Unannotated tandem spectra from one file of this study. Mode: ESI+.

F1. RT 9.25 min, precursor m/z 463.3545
# m/z|RelativeIntensity
463.3545|100

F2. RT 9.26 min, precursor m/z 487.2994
# m/z|RelativeIntensity
487.2993|100

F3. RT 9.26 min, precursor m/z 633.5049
# m/z|RelativeIntensity
70.3901|5
633.5060|100

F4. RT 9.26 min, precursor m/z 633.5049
# m/z|RelativeIntensity
633.5058|100

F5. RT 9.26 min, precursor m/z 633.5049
# m/z|RelativeIntensity
70.3901|5
633.5055|100

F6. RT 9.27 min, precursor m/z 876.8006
# m/z|RelativeIntensity
876.8007|100

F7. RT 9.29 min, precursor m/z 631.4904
# m/z|RelativeIntensity
631.4905|100

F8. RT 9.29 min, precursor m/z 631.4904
# m/z|RelativeIntensity
70.1662|5
631.4910|100

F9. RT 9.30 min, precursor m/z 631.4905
# m/z|RelativeIntensity
70.1662|5
631.4908|100

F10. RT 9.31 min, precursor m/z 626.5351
# m/z|RelativeIntensity
626.5352|100

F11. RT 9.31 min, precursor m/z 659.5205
# m/z|RelativeIntensity
73.2807|5
659.5215|100

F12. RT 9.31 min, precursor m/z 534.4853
# m/z|RelativeIntensity
59.3877|5
534.4857|100

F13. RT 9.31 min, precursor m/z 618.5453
# m/z|RelativeIntensity
512.5035|100
513.5068|32
514.5101|6
618.5453|8

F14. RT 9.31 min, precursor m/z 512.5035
# m/z|RelativeIntensity
512.5034|100

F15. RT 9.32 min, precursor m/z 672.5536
# m/z|RelativeIntensity
74.7288|5
640.5272|11
672.5542|100

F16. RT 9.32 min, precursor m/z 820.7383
# m/z|RelativeIntensity
820.7383|100

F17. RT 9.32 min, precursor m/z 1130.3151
# m/z|RelativeIntensity
149.0450|100
225.0430|95
299.0616|80
355.0699|100
429.0883|68

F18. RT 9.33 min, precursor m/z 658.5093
# m/z|RelativeIntensity
657.5059|100
658.5095|45

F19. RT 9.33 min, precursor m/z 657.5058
# m/z|RelativeIntensity
73.0568|5
657.5066|100

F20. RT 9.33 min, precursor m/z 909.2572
# m/z|RelativeIntensity
355.0700|21
909.2542|100

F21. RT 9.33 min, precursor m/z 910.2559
# m/z|RelativeIntensity
906.2589|100
907.2596|88
908.2579|79
910.2559|22

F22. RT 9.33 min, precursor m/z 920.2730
# m/z|RelativeIntensity
920.2731|100

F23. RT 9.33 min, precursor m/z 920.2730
# m/z|RelativeIntensity
920.2749|100

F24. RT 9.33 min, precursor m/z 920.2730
# m/z|RelativeIntensity
920.2768|100

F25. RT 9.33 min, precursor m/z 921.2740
# m/z|RelativeIntensity
921.2767|100

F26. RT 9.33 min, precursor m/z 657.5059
# m/z|RelativeIntensity
73.0569|5
657.5068|100

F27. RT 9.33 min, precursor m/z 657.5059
# m/z|RelativeIntensity
73.0569|4
657.5076|100

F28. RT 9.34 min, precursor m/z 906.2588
# m/z|RelativeIntensity
149.0451|11
221.0847|13
225.0432|10
239.0951|14
285.0097|11
299.0620|21
355.0702|41
359.0285|17
429.0888|51
906.2589|100

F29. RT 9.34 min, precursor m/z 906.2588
# m/z|RelativeIntensity
149.0451|13
221.0846|15
225.0431|12
239.0955|14
285.0096|9
299.0620|19
355.0701|42
359.0287|16
429.0887|54
906.2590|100

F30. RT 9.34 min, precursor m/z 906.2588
# m/z|RelativeIntensity
149.0450|10
221.0846|13
225.0431|10
239.0951|15
285.0097|10
299.0618|20
355.0700|39
359.0284|16
429.0887|50
906.2589|100

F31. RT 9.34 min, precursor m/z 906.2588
# m/z|RelativeIntensity
149.0450|9
221.0845|11
225.0431|11
239.0950|14
285.0096|8
299.0618|17
355.0700|38
359.0286|15
429.0887|46
906.2587|100

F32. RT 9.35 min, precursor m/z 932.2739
# m/z|RelativeIntensity
932.2739|100

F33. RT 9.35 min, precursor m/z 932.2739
# m/z|RelativeIntensity
932.2374|100

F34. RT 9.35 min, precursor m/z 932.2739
# m/z|RelativeIntensity
932.2318|100

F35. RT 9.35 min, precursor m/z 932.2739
# m/z|RelativeIntensity
932.2573|100

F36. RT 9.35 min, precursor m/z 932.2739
# m/z|RelativeIntensity
932.2335|100

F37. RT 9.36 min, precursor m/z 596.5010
# m/z|RelativeIntensity
66.2783|5
596.5012|100

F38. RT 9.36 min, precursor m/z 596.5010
# m/z|RelativeIntensity
66.2784|5
596.5013|100

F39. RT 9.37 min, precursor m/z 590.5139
# m/z|RelativeIntensity
556.5085|18
557.5119|8
574.5192|100
575.5225|42
576.5254|9
590.5140|3

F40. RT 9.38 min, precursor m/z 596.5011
# m/z|RelativeIntensity
66.2784|5
596.5013|100

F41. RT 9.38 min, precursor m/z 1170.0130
# m/z|RelativeIntensity
1170.0132|100

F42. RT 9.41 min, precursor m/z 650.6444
# m/z|RelativeIntensity
227.2006|16
284.2949|22
632.6339|87
650.6494|100

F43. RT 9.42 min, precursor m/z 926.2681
# m/z|RelativeIntensity
920.2726|55
924.2691|100
926.2686|87

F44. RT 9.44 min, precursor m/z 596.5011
# m/z|RelativeIntensity
596.5011|100

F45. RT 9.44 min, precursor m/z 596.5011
# m/z|RelativeIntensity
66.2784|5
596.5015|100

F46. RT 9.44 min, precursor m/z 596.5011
# m/z|RelativeIntensity
66.2784|5
596.5015|100

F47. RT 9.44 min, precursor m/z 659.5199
# m/z|RelativeIntensity
73.2805|4
659.5177|100

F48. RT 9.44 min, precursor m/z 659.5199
# m/z|RelativeIntensity
73.2804|4
659.5171|100

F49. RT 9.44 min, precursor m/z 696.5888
# m/z|RelativeIntensity
77.3995|5
696.5884|100

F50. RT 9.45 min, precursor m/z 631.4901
# m/z|RelativeIntensity
70.1661|5
631.4905|100

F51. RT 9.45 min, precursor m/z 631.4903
# m/z|RelativeIntensity
70.1661|5
631.4902|100

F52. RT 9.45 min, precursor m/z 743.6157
# m/z|RelativeIntensity
743.6158|100

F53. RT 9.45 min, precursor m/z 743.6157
# m/z|RelativeIntensity
82.6247|5
743.6155|100

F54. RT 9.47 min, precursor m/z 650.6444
# m/z|RelativeIntensity
632.6336|100

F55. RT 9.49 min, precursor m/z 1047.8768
# m/z|RelativeIntensity
1047.8768|100

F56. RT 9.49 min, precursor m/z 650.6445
# m/z|RelativeIntensity
650.6445|100

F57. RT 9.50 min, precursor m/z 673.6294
# m/z|RelativeIntensity
672.6263|100
673.6294|46

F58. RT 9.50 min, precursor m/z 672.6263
# m/z|RelativeIntensity
74.7369|5
672.6266|100

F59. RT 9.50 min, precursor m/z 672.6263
# m/z|RelativeIntensity
74.7369|5
672.6264|100

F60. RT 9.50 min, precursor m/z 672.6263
# m/z|RelativeIntensity
74.7369|5
672.6267|100
